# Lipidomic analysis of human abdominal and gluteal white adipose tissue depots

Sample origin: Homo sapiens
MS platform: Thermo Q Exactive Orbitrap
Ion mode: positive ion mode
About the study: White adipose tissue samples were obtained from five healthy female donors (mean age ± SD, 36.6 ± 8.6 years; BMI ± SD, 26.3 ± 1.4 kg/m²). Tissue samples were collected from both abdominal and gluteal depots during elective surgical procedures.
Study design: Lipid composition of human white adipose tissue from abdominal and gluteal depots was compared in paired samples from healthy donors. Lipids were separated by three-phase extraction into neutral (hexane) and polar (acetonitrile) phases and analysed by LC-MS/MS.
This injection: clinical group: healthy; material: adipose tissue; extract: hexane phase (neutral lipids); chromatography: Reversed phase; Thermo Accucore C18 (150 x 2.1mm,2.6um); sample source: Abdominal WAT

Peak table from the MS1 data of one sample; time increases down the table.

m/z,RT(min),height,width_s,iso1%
488.3593,9.13,5.3e4,27,-
586.4391,9.18,3.1e5,11,-
417.3466,9.18,6.8e4,101,-
752.6050,9.18,6.7e4,46,-
532.8829,9.18,5.3e4,35,-
766.6932,9.22,6.8e4,120,-
500.3958,9.22,6.1e4,56,-
711.5976,9.22,6.1e4,43,-
640.5887,9.27,2.7e5,24,39
450.3591,9.27,6.6e4,43,-
429.2613,9.27,6.2e4,40,-
879.7483,9.27,6.1e4,43,-
647.4235,9.31,6.5e5,8,-
355.2847,9.31,6.1e5,24,22
738.5233,9.31,4.3e5,8,-
710.4921,9.31,3.1e5,8,-
558.4739,9.31,3.0e5,21,40
383.3161,9.31,2.3e5,21,-
586.5056,9.31,6.5e4,13,-
601.5236,9.31,6.5e4,83,-
349.0607,9.31,6.4e4,101,-
391.1079,9.31,5.4e4,64,-
700.2354,9.36,1.4e6,13,67
547.4006,9.36,8.2e5,11,35
569.3824,9.36,6.0e5,13,40
592.4584,9.36,2.1e5,11,-
585.3564,9.36,1.4e5,11,-
544.4235,9.36,7.6e4,43,-
301.9008,9.36,7.4e4,192,-
424.2034,9.36,6.6e4,24,-
342.8693,9.36,6.4e4,38,-
559.4344,9.40,1.5e5,11,-
255.1960,9.40,6.2e4,72,-
409.2724,9.40,5.9e4,24,-
371.1017,9.40,5.1e4,19,-
536.1668,9.45,1.1e6,19,45
485.3613,9.45,2.3e5,19,36
554.4794,9.45,2.0e5,11,-
370.1290,9.45,8.8e4,293,-
779.6601,9.45,6.4e4,163,-
328.3215,9.45,6.4e4,131,-
443.8331,9.45,6.1e4,88,-
445.3686,9.49,1.4e6,16,31
618.3495,9.49,1.0e5,357,-
513.4198,9.49,7.7e4,160,-
503.4117,9.49,7.1e4,30,-
370.2956,9.49,6.4e4,69,-
259.1910,9.49,6.3e4,128,-
792.7093,9.49,6.2e4,24,-
371.3275,9.49,5.8e4,29,-
391.8302,9.49,5.5e4,54,-
468.3375,9.54,1.3e6,13,27
624.4190,9.54,4.9e5,11,43
493.3903,9.54,3.6e5,13,31
535.4008,9.54,2.0e5,16,-
363.2286,9.54,7.2e4,51,-
396.9075,9.54,7.1e4,168,-
530.4424,9.54,6.9e4,35,-
315.2536,9.54,6.3e4,64,-
499.0800,9.54,5.8e4,59,-
607.3923,9.58,7.9e5,11,40
652.4501,9.58,5.8e5,11,-
629.3741,9.58,3.5e5,11,-
416.3744,9.58,1.6e5,91,-
252.9976,9.58,5.5e4,27,-
598.5062,9.58,5.5e4,24,-
460.3348,9.67,2.5e5,11,-
262.8884,9.67,5.9e4,16,-
277.1287,9.71,1.2e5,368,-
746.5652,9.71,6.6e4,163,-
558.4025,9.71,6.1e4,45,-
481.2850,9.71,5.7e4,43,-
562.4841,9.76,1.0e5,32,-
342.8693,9.76,6.1e4,43,-
488.3593,9.76,6.1e4,48,-
450.3586,9.76,6.0e4,19,-
539.4085,9.80,2.3e5,35,41
314.1473,9.85,1.2e5,381,-
606.5105,9.85,9.1e4,11,-
272.9449,9.85,7.4e4,173,-
555.3820,9.85,5.5e4,16,-
768.6361,9.85,5.1e4,61,-
642.4726,9.89,5.7e4,37,-
402.3585,9.89,5.2e4,21,-
522.5984,9.93,2.4e5,40,46
580.4950,9.93,1.4e5,13,-
758.5715,9.93,8.5e4,40,-
412.8540,9.93,6.6e4,107,-
359.8596,9.93,5.3e4,24,-
447.3839,9.98,2.1e5,144,30
647.4236,9.98,1.4e5,19,-
495.8349,9.98,6.3e4,147,-
267.2324,9.98,5.5e4,29,-
385.2353,9.98,5.1e4,27,-
998.2907,10.02,4.6e5,11,97
427.8473,10.02,7.3e4,192,-
270.2149,10.02,5.3e4,37,-
702.8649,10.02,5.1e4,24,-
302.1449,10.07,1.2e5,232,-
552.4331,10.07,1.1e5,16,-
514.8777,10.07,6.4e4,37,-
647.3849,10.07,5.6e4,16,-
391.1079,10.07,5.5e4,35,-
585.5296,10.07,5.0e4,19,-
274.2745,10.07,4.9e4,24,-
519.4397,10.11,1.8e5,43,37
268.1994,10.11,6.2e4,168,-
417.3464,10.16,6.1e4,37,-
726.0241,10.16,6.0e4,29,-
894.8072,10.16,5.3e4,43,-
335.1258,10.20,5.3e5,224,-
500.3959,10.20,6.5e4,56,-
483.8434,10.20,6.1e4,24,-
509.5054,10.24,3.7e5,16,33
531.4867,10.24,1.9e5,13,-
284.9106,10.24,6.0e4,91,-
363.1723,10.24,5.7e4,19,-
521.3191,10.29,4.9e5,11,27
554.4278,10.29,1.4e5,29,-
374.0637,10.29,6.1e4,24,-
307.1906,10.29,5.8e4,91,-
514.4845,10.33,7.6e4,35,-
369.3522,10.38,1.0e6,13,28
518.4578,10.38,9.4e5,16,38
473.3998,10.38,8.4e5,16,34
357.1476,10.38,6.2e5,149,21
531.4419,10.38,5.2e5,21,35
371.1633,10.38,5.1e5,27,18
343.1320,10.38,2.7e5,184,-
580.4950,10.38,2.5e5,11,-
511.3559,10.38,1.4e5,16,-
504.4426,10.38,1.1e5,11,-
736.6101,10.38,1.1e5,309,-
415.1063,10.38,9.2e4,422,-
497.4575,10.38,9.0e4,35,-
464.8956,10.38,8.2e4,264,-
294.2410,10.38,8.2e4,11,-
273.1853,10.38,7.8e4,275,-
257.0999,10.38,7.7e4,53,-
495.3823,10.38,7.2e4,11,-
838.7486,10.38,7.2e4,197,-
337.2356,10.38,6.6e4,51,-
261.0929,10.38,6.3e4,21,-
651.3367,10.38,5.8e4,13,-
672.5433,10.42,2.9e5,16,51
385.1789,10.42,2.2e5,37,-
524.5049,10.42,2.1e5,11,-
585.4506,10.42,1.9e5,11,-
546.4883,10.42,1.8e5,11,-
642.5322,10.42,1.3e5,32,-
918.8123,10.42,1.2e5,344,61
493.1230,10.42,1.0e5,275,-
385.8735,10.42,1.0e5,320,-
901.8064,10.42,1.0e5,168,-
879.7476,10.42,9.3e4,51,-
556.5305,10.42,8.8e4,11,-
257.1904,10.42,8.0e4,304,-
477.0975,10.42,7.2e4,19,-
766.6202,10.42,7.2e4,93,-
780.6359,10.47,4.0e5,24,52
903.8216,10.47,3.3e5,826,-
904.8322,10.47,3.1e5,831,55
662.5015,10.47,2.4e5,13,-
554.5151,10.47,2.3e5,11,-
528.4994,10.47,1.4e5,37,-
881.7595,10.47,1.4e5,29,-
536.5040,10.47,1.4e5,11,-
514.3761,10.47,1.2e5,19,-
634.8774,10.47,1.1e5,131,-
686.5577,10.47,1.1e5,13,-
544.4217,10.47,9.3e4,40,-
907.7781,10.47,8.2e4,264,-
354.8951,10.47,8.0e4,189,-
950.8038,10.47,7.7e4,16,-
411.1726,10.47,7.6e4,272,-
372.0666,10.47,7.0e4,179,-
774.2531,10.51,1.2e6,11,74
577.4440,10.51,6.7e5,13,31
561.4500,10.51,5.5e5,11,-
556.4937,10.51,4.1e5,13,-
511.4735,10.51,1.3e5,46,-
865.7694,10.51,1.2e5,315,-
904.7631,10.51,1.1e5,261,-
888.7659,10.51,8.6e4,221,-
685.3738,10.56,4.5e5,19,-
754.6194,10.56,1.8e5,27,60
371.3269,10.56,8.6e4,27,-
663.5302,10.60,1.1e6,13,-
745.4920,10.60,1.0e6,16,47
608.3919,10.60,7.4e5,13,-
721.5074,10.60,7.0e5,19,58
706.4941,10.60,6.4e5,11,56
563.4663,10.60,4.1e5,11,-
743.3929,10.60,3.4e5,11,-
780.5335,10.60,3.2e5,19,67
1045.6494,10.60,2.6e5,19,85
792.6054,10.60,2.4e5,13,-
388.2549,10.60,1.9e5,812,-
649.4326,10.60,1.9e5,11,-
702.5363,10.60,1.7e5,29,-
383.3155,10.60,1.6e5,19,-
782.6485,10.60,1.6e5,27,-
720.5129,10.60,1.5e5,13,-
872.7726,10.60,1.4e5,273,-
285.2065,10.60,1.3e5,270,-
492.8852,10.60,1.2e5,577,-
736.5427,10.65,1.3e6,16,67
731.4914,10.65,1.2e6,16,48
607.3924,10.65,1.1e6,13,-
752.5379,10.65,1.1e6,19,58
821.4096,10.65,4.5e5,11,-
770.4153,10.65,4.4e5,11,-
780.5692,10.65,2.5e5,11,-
852.7965,10.65,1.9e5,770,-
571.4615,10.65,1.2e5,145,-
342.3736,10.65,1.1e5,401,-
601.5228,10.65,1.0e5,43,-
835.5242,10.69,5.9e5,19,-
681.4352,10.69,5.7e5,19,-
680.4022,10.69,4.3e5,19,-
708.4465,10.69,3.4e5,19,-
751.5546,10.69,1.9e5,16,-
668.6198,10.69,1.9e5,24,-
750.5224,10.69,1.8e5,19,-
277.2167,10.69,1.4e5,962,-
304.1548,10.69,1.2e5,372,-
1075.7121,10.73,4.5e5,21,69
390.3222,10.73,8.2e4,75,-
513.4199,10.73,7.6e4,118,-
564.4995,10.78,7.0e5,11,31
547.4728,10.78,6.5e5,11,-
483.8430,10.78,1.0e5,46,-
461.8298,10.78,9.6e4,73,-
668.5470,10.78,8.7e4,75,-
280.2356,10.78,8.6e4,73,-
817.5733,10.78,8.1e4,161,-
582.5100,10.82,1.1e6,11,36
608.5259,10.82,7.0e5,19,41
587.4656,10.82,6.8e5,14,38
613.4813,10.82,3.8e5,16,-
300.8958,10.82,2.3e5,756,-
533.4552,10.82,2.0e5,16,31
337.2738,10.82,1.1e5,27,-
629.4565,10.87,1.6e5,13,-
505.3909,10.87,1.3e5,273,-
358.8544,10.87,1.1e5,158,-
301.9008,10.87,8.4e4,152,-
334.8761,10.87,8.2e4,67,-
704.0104,10.91,9.4e4,86,-
518.4579,10.91,8.8e4,32,-
642.5325,10.91,7.7e4,78,-
779.6595,10.91,6.3e4,16,-
550.2186,10.96,4.1e5,14,45
358.3684,10.96,1.4e5,372,-
289.2742,10.96,7.2e4,142,-
794.6505,10.96,7.1e4,19,-
598.5056,11.00,3.5e5,24,45
1072.3098,11.00,3.3e5,11,-
1074.3092,11.00,3.2e5,11,-
603.4605,11.00,1.8e5,19,43
368.8833,11.00,1.5e5,697,-
623.4533,11.00,7.0e4,32,-
634.5418,11.05,1.1e6,19,42
639.4972,11.05,5.7e5,19,36
326.2330,11.05,7.4e4,152,-
483.3793,11.05,6.9e4,27,-
726.0230,11.05,6.7e4,11,-
291.1955,11.05,6.3e4,54,-
905.7642,11.05,6.2e4,24,-
546.4559,11.09,4.4e5,13,-
537.3620,11.09,1.2e5,13,-
760.5852,11.09,8.6e4,21,-
424.2033,11.09,7.2e4,80,-
429.1229,11.09,5.4e4,21,-
540.3936,11.14,2.0e5,13,-
439.3154,11.14,1.9e5,391,-
306.8522,11.14,1.1e5,153,-
461.3643,11.14,7.8e4,56,-
284.8703,11.14,7.6e4,75,-
766.6202,11.14,7.0e4,46,-
259.1910,11.14,6.3e4,51,-
579.4282,11.14,6.2e4,27,-
538.5204,11.18,5.8e5,13,39
560.5023,11.18,4.3e5,13,-
520.5101,11.18,2.0e5,11,-
734.5702,11.18,1.0e5,24,-
549.9189,11.18,1.0e5,182,97
414.1836,11.18,9.4e4,171,-
385.8736,11.18,9.2e4,158,-
656.5488,11.18,8.8e4,35,-
879.7483,11.18,6.3e4,19,-
765.6444,11.23,8.1e4,59,-
429.2612,11.23,7.0e4,16,-
270.2797,11.23,6.9e4,32,-
270.2150,11.23,5.4e4,16,-
426.8425,11.27,8.3e4,150,-
453.8626,11.27,7.6e4,56,-
378.9011,11.27,6.3e4,64,-
259.9162,11.27,5.9e4,16,-
443.8332,11.27,5.8e4,40,-
608.5263,11.32,7.0e5,11,36
613.4817,11.32,3.9e5,13,-
624.5213,11.32,3.2e5,16,42
629.4772,11.32,2.1e5,16,-
615.4884,11.32,1.0e5,40,-
575.4663,11.32,8.7e4,21,-
375.8448,11.32,6.3e4,32,-
439.8730,11.32,5.9e4,21,-
500.3960,11.32,5.8e4,27,-
550.6297,11.36,1.1e5,43,-
681.9976,11.36,9.6e4,155,-
682.5629,11.36,7.4e4,43,-
479.2627,11.41,7.6e4,120,-
257.1365,11.41,6.4e4,59,-
372.0667,11.41,6.0e4,56,-
404.3014,11.41,6.0e4,27,-
932.7938,11.45,7.6e4,21,-
430.3772,11.45,7.2e4,43,-
686.5572,11.49,2.1e5,16,-
710.5935,11.49,1.5e5,161,-
601.4415,11.49,5.9e4,16,-
386.8786,11.49,5.9e4,43,-
658.5422,11.54,5.8e5,11,50
663.4966,11.54,4.1e5,11,-
601.4823,11.54,1.6e5,11,-
736.6099,11.54,1.1e5,187,-
495.8349,11.54,6.6e4,70,-
283.2270,11.54,6.2e4,78,-
267.2324,11.54,5.6e4,38,-
751.6294,11.54,5.5e4,30,-
586.5054,11.58,1.6e5,16,-
483.3421,11.58,1.1e5,294,-
591.4611,11.58,9.8e4,13,-
628.4998,11.58,7.3e4,38,-
255.1960,11.58,5.8e4,21,-
522.8544,11.58,5.2e4,19,-
848.2733,11.63,6.9e5,13,77
837.7394,11.67,5.4e4,27,-
618.5678,11.72,1.2e5,11,-
261.0930,11.72,6.6e4,40,-
252.9976,11.72,6.2e4,16,-
516.3905,11.72,5.8e4,19,-
582.5944,11.76,1.3e6,14,43
575.4911,11.76,3.3e5,14,38
436.8717,11.76,1.2e5,313,-
290.8670,11.76,1.2e5,724,-
385.1546,11.76,8.6e4,72,-
746.5646,11.76,6.9e4,70,-
282.2799,11.76,6.7e4,13,-
358.2014,11.81,2.3e5,380,-
568.5789,11.81,1.6e5,14,-
644.4951,11.81,8.0e4,142,-
417.8034,11.81,7.3e4,54,-
391.1080,11.81,6.7e4,40,-
488.3596,11.81,6.5e4,32,-
374.0636,11.81,6.4e4,27,-
561.1107,11.81,6.1e4,62,-
532.5317,11.85,6.8e4,11,-
675.5173,11.90,1.4e5,19,-
670.5623,11.94,2.0e5,78,45
660.5577,11.99,5.5e5,16,44
634.5417,11.99,4.9e5,11,43
631.4717,11.99,3.6e5,13,-
639.4972,11.99,3.1e5,11,-
665.5132,11.99,3.1e5,19,42
676.5289,11.99,1.6e5,11,-
408.2307,11.99,9.2e4,120,-
375.3223,11.99,7.9e4,120,-
504.3614,11.99,6.8e4,83,-
605.4552,12.03,6.3e5,13,34
710.4743,12.03,6.1e5,11,44
612.5573,12.03,5.5e5,518,-
623.3691,12.03,3.0e5,11,-
549.4884,12.03,2.5e5,16,-
657.4682,12.03,2.0e5,11,-
285.2427,12.03,1.6e5,24,-
696.5777,12.03,1.6e5,121,-
300.2174,12.03,6.0e4,35,-
744.1709,12.08,3.4e5,16,61
633.4890,12.08,2.8e5,11,-
311.2580,12.08,2.1e5,21,-
558.5104,12.12,5.2e5,16,-
579.4414,12.12,2.7e5,11,-
724.6097,12.12,2.2e5,751,-
429.2611,12.12,7.8e4,80,-
711.5974,12.12,7.8e4,129,-
400.1822,12.12,7.0e4,104,-
768.6358,12.12,7.0e4,99,-
647.3849,12.12,6.3e4,46,-
407.2842,12.17,1.5e5,225,-
469.3298,12.17,1.5e5,321,-
697.5814,12.17,7.6e4,21,-
766.6930,12.17,7.1e4,32,-
657.4869,12.21,9.2e5,11,37
664.5882,12.21,4.1e5,13,-
685.5200,12.21,3.0e5,11,-
684.5795,12.21,1.4e5,80,64
700.5749,12.21,1.4e5,43,-
728.6036,12.21,9.0e4,24,-
340.2933,12.21,7.4e4,27,-
